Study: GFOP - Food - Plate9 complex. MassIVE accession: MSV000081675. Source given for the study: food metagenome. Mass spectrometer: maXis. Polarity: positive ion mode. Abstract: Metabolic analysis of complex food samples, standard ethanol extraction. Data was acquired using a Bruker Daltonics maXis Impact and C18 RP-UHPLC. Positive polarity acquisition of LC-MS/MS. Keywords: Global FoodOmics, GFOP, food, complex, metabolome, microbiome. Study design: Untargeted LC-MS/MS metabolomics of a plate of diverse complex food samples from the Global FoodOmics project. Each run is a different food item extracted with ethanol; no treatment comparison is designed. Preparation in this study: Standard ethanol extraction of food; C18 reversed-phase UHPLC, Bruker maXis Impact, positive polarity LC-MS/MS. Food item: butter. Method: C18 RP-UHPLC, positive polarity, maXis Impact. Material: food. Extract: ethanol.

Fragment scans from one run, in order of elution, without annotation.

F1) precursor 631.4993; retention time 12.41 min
  327.260/16
  328.265/3
  349.238/6
  437.370/7
  459.341/3
  467.409/3
  487.385/3
  493.434/6
  515.418/4
  631.498/100

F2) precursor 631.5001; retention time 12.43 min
  71.088/2
  95.089/1
  99.082/2
  135.121/2
  155.146/6
  327.256/15
  328.259/3
  349.240/8
  350.245/3
  383.322/1
  437.373/6
  438.378/2
  459.351/6
  460.356/2
  493.433/8
  494.433/3
  515.408/6
  516.411/2
  631.500/100

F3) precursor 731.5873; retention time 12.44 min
  319.233/5
  321.244/3
  323.260/4
  409.339/3
  410.336/3
  449.333/3
  643.531/5
  729.574/66
  731.587/100

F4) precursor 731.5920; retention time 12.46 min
  123.055/7
  319.227/10
  321.242/6
  449.329/6
  475.355/7
  476.368/5
  641.519/5
  727.980/8
  729.576/82
  731.593/100

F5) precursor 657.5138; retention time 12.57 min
  353.272/3
  355.290/8
  356.281/4
  377.274/3
  407.320/6
  408.328/3
  409.333/3
  429.302/6
  547.480/10
  569.464/4
  591.510/4
  657.513/100

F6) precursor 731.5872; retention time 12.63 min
  319.234/5
  447.312/6
  728.559/6
  729.571/61
  731.588/100

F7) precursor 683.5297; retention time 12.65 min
  383.317/6
  595.482/5
  617.518/29
  683.528/100

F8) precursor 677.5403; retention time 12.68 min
  125.021/7
  155.073/7
  184.074/8
  211.211/4
  239.242/4
  327.252/6
  328.260/4
  379.287/3
  419.285/4
  421.298/4
  427.356/3
  523.481/14
  524.484/4
  545.462/12
  546.468/6
  551.513/6
  573.492/11
  674.549/4
  675.523/29
  677.541/100

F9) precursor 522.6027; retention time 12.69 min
  522.604/100

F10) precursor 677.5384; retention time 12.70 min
  99.120/3
  125.022/4
  137.135/3
  155.070/10
  184.076/6
  211.209/3
  239.242/5
  306.287/3
  327.257/8
  355.287/8
  397.288/3
  419.284/7
  421.296/7
  422.299/3
  449.329/6
  450.331/3
  523.481/21
  524.483/6
  545.457/16
  546.465/6
  551.506/14
  552.460/3
  552.510/6
  573.490/19
  574.490/5
  675.525/44
  677.539/100

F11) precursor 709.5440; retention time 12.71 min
  407.323/12
  408.322/7
  429.303/9
  599.511/7
  621.491/6
  707.474/8
  709.543/100

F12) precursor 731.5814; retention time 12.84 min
  321.237/7
  475.337/5
  476.345/6
  729.563/16
  731.582/100

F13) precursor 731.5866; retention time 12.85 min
  293.212/13
  321.245/20
  411.344/7
  475.337/9
  729.576/14
  731.583/100

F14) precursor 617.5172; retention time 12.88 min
  355.284/22
  475.983/26
  540.007/79
  617.522/100

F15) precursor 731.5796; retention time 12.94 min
  265.177/1
  293.215/2
  321.242/13
  322.245/2
  323.254/3
  411.349/7
  412.355/1
  425.333/1
  437.364/1
  439.382/2
  447.310/4
  448.314/1
  475.341/3
  615.495/2
  626.518/1
  643.530/2
  644.537/1
  728.490/1
  729.566/13
  731.582/100

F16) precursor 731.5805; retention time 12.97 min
  293.209/2
  321.242/16
  322.243/3
  323.267/2
  339.290/1
  411.346/8
  412.354/2
  433.332/2
  437.363/2
  439.380/4
  447.306/5
  465.395/1
  475.344/4
  477.355/3
  505.395/1
  521.458/1
  549.478/2
  561.450/2
  577.523/1
  589.482/1
  603.532/2
  615.499/5
  616.499/2
  617.510/2
  625.516/2
  643.543/2
  729.568/12
  731.582/100

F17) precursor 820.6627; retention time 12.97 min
  820.666/100

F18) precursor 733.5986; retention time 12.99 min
  321.241/10
  323.256/3
  411.346/5
  475.342/5
  477.353/4
  730.564/9
  731.582/79
  733.598/100

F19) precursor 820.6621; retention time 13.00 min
  820.453/1
  820.666/100

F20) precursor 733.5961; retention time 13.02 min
  293.210/2
  321.243/6
  322.243/2
  323.261/4
  411.351/3
  447.309/3
  475.344/3
  477.363/3
  617.507/5
  730.572/3
  731.582/53
  733.596/100

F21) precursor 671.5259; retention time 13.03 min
  337.269/5
  369.303/11
  370.308/6
  391.286/7
  407.320/7
  561.483/11
  562.483/5
  583.479/6
  584.471/5
  603.500/7
  605.513/11
  668.405/6
  669.332/5
  669.417/8
  669.941/11
  671.522/100

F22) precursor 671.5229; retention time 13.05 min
  337.282/5
  369.305/6
  561.484/3
  562.490/5
  603.495/8
  604.492/4
  605.514/12
  668.411/8
  669.333/4
  669.414/9
  669.460/4
  669.931/3
  671.524/100
